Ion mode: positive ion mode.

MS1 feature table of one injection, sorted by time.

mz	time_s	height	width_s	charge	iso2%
652.672	1064	3.8e1	5	-	-
520.490	1064	2.6e1	6	-	-
677.520	1064	2.3e1	3	-	-
967.624	1064	2.2e1	6	-	-
541.450	1064	2.2e1	5	-	-
371.281	1064	2.2e1	3	-	-
791.546	1064	1.8e1	4	-	-
576.555	1064	5.5e1	7	-	-
623.633	1064	3.9e1	6	-	-
583.608	1064	3.1e1	6	-	-
532.475	1064	3.0e1	4	-	-
629.572	1064	2.8e1	9	-	-
487.383	1064	2.3e1	4	-	-
685.442	1064	2.1e1	5	-	-
527.551	1064	1.4e1	5	-	-
338.342	1065	5.3e1	11	-	-
562.539	1065	4.9e1	5	-	-
658.633	1065	4.1e1	5	-	-
549.511	1065	3.4e1	6	-	-
940.608	1065	2.9e1	4	-	-
313.244	1065	2.6e1	4	-	-
528.435	1065	2.5e1	3	-	-
484.392	1065	2.4e1	4	-	-
415.308	1065	1.6e1	3	-	-
548.522	1066	5.4e1	8	-	-
540.552	1066	5.2e1	5	-	-
960.649	1066	4.5e1	4	-	-
595.592	1066	4.3e1	5	-	-
674.649	1066	4.2e1	5	-	-
561.509	1066	3.9e1	7	-	-
537.516	1066	3.9e1	3	-	-
617.574	1066	3.4e1	7	-	-
559.504	1066	2.8e1	4	-	-
530.458	1066	2.2e1	10	-	-
413.265	1066	2.0e1	2	-	-
527.527	1066	1.8e1	5	-	-
564.548	1066	5.9e1	10	-	-
624.648	1066	5.4e1	5	-	-
588.541	1066	4.4e1	2	-	-
609.616	1066	3.9e1	9	-	-
686.655	1066	3.8e1	4	-	-
619.594	1066	3.5e1	2	-	-
509.479	1066	2.0e1	13	-	-
506.482	1066	2.0e1	5	-	-
470.478	1066	1.9e1	3	-	-
486.509	1066	1.7e1	2	-	-
554.568	1067	6.2e1	26	-	-
551.535	1067	5.2e1	4	-	-
644.617	1067	4.5e1	3	-	-
401.292	1067	3.1e1	2	-	-
547.498	1067	3.0e1	8	-	-
545.474	1067	2.9e1	4	-	-
265.973	1067	2.8e1	4	-	-
556.589	1067	2.6e1	3	-	-
558.499	1067	2.4e1	6	-	-
136.026	1067	1.9e1	3	-	-
647.617	1067	4.3e1	8	-	-
628.569	1067	3.6e1	4	-	-
484.382	1067	1.9e1	3	-	-
528.555	1067	1.9e1	4	-	-
662.661	1068	5.1e1	4	-	-
682.647	1068	3.7e1	5	-	-
651.662	1068	4.6e1	4	-	-
482.837	1068	2.7e1	3	-	-
759.589	1069	3.2e1	5	-	-
121.965	1069	6.4e1	4	-	-
103.508	1069	5.3e1	2	-	-
375.801	1069	5.0e1	3	-	-
137.970	1069	5.0e1	4	-	-
417.806	1069	4.7e1	3	-	-
109.967	1069	4.1e1	3	-	-
467.276	1069	3.8e1	3	-	-
138.979	1070	5.9e1	3	-	-
158.006	1070	3.9e1	8	-	-
371.826	1070	2.9e1	4	-	-
516.735	1071	2.6e1	4	-	-
169.984	1071	6.1e1	9	-	-
393.796	1071	1.4e1	6	-	-
353.833	1072	3.3e1	5	-	-
245.866	1072	2.1e1	4	-	-
139.468	1072	1.4e1	3	-	-
374.793	1072	1.3e1	3	-	-
239.897	1072	5.9e1	4	-	-
313.821	1072	4.4e1	4	-	-
342.821	1072	2.3e1	3	-	-
253.915	1073	6.0e1	3	-	-
341.816	1073	4.9e1	3	-	-
174.960	1073	6.4e1	2	-	-
212.887	1073	2.2e1	3	-	-
413.744	1073	1.4e1	5	-	-
201.982	1074	3.5e1	2	-	-
133.930	1074	3.1e1	6	-	-
139.934	1074	1.9e1	4	-	-
178.997	1074	1.7e1	3	-	-
398.760	1074	1.4e1	4	-	-
270.895	1075	4.5e1	8	-	-
184.986	1075	3.4e1	3	-	-
109.023	1075	2.0e1	11	-	-
137.988	1075	2.0e1	5	-	-
201.002	1075	2.0e1	7	-	-
163.992	1075	1.4e1	5	-	-
156.969	1076	4.8e1	7	-	-
146.976	1076	2.5e1	5	-	-
144.989	1076	2.3e1	4	-	-
117.939	1076	2.2e1	5	-	-
420.791	1076	2.0e1	3	-	-
137.965	1076	1.5e1	7	-	-
110.522	1077	3.9e1	15	-	-
126.966	1077	3.1e1	5	-	-
136.462	1077	1.4e1	12	-	-
147.971	1077	6.1e1	11	-	-
156.974	1077	5.8e1	7	-	-
512.826	1077	3.2e1	7	-	-
140.962	1077	3.0e1	7	-	-
180.991	1077	2.1e1	3	-	-
109.021	1077	2.0e1	8	-	-
113.019	1077	1.4e1	5	-	-
171.997	1078	6.2e1	17	-	-
304.897	1078	4.4e1	6	-	-
494.818	1078	3.3e1	7	-	-
273.895	1078	1.4e1	3	-	-
451.795	1078	1.4e1	7	-	-
112.960	1078	6.3e1	8	-	-
169.980	1078	5.6e1	10	-	-
127.968	1078	1.6e1	4	-	-
127.458	1078	1.5e1	10	-	-
102.014	1078	1.5e1	5	-	-
141.000	1079	1.8e1	8	-	-
148.473	1079	1.7e1	3	-	-
361.800	1079	1.5e1	4	-	-
275.894	1079	5.9e1	9	-	-
112.963	1079	4.8e1	10	-	-
138.995	1079	2.8e1	3	-	-
449.800	1079	1.9e1	7	-	-
453.786	1080	5.6e1	8	-	-
295.886	1080	1.7e1	5	-	-
184.991	1080	2.4e1	5	-	-
146.980	1081	2.1e1	9	-	-
155.993	1081	2.0e1	7	-	-
302.902	1081	1.4e1	6	-	-
131.974	1081	2.4e1	14	-	-
597.655	1082	2.1e1	3	-	-
129.957	1083	1.5e1	11	-	-
256.889	1083	3.5e1	5	-	-
153.003	1083	1.7e1	6	-	-
597.642	1084	1.9e1	4	-	-
241.886	1084	3.4e1	5	-	-
318.802	1084	2.3e1	4	-	-
481.718	1085	1.4e1	3	-	-
126.966	1086	2.2e1	6	-	-
363.797	1086	6.4e1	19	-	-
318.796	1086	3.2e1	4	-	-
509.725	1087	2.9e1	14	-	-
480.717	1087	2.3e1	9	-	-
131.971	1087	2.2e1	5	-	-
117.940	1088	2.7e1	8	-	-
112.961	1088	3.3e1	11	-	-
263.870	1089	4.5e1	3	-	-
115.972	1089	4.5e1	2	-	-
143.963	1089	3.4e1	7	-	-
261.880	1089	1.4e1	4	-	-
303.885	1090	2.6e1	4	-	-
143.966	1091	4.8e1	5	-	-
318.799	1091	2.4e1	12	-	-
112.958	1091	2.4e1	5	-	-
126.960	1091	1.4e1	3	-	-
244.870	1091	2.8e1	12	-	-
169.979	1091	1.6e1	4	-	-
304.897	1092	2.6e1	5	-	-
139.971	1092	6.4e1	7	-	-
186.960	1093	6.3e1	3	-	-
111.973	1093	4.9e1	4	-	-
453.787	1093	3.2e1	9	-	-
263.873	1093	3.1e1	5	-	-
140.961	1093	2.1e1	3	-	-
303.890	1093	2.0e1	8	-	-
291.867	1093	1.3e1	6	-	-
235.876	1094	1.6e1	11	-	-
305.898	1094	1.5e1	2	-	-
480.718	1094	1.5e1	4	-	-
186.963	1095	5.7e1	4	-	-
142.963	1096	4.7e1	5	-	-
154.997	1096	3.0e1	6	-	-
363.793	1096	3.8e1	10	-	-
408.791	1098	3.2e1	4	-	-
154.970	1098	2.3e1	5	-	-
263.870	1099	4.3e1	14	-	-
143.965	1100	4.0e1	4	-	-
140.962	1100	2.1e1	6	-	-
158.011	1101	1.3e1	5	-	-
275.896	1102	1.4e1	4	-	-
115.973	1102	2.2e1	4	-	-
156.969	1102	1.6e1	4	-	-
186.962	1103	4.5e1	23	-	-
304.894	1103	1.4e1	5	-	-
453.794	1103	1.4e1	5	-	-
256.895	1104	1.4e1	4	-	-
262.862	1104	1.4e1	6	-	-
184.989	1105	1.4e1	9	-	-
408.795	1106	2.6e1	4	-	-
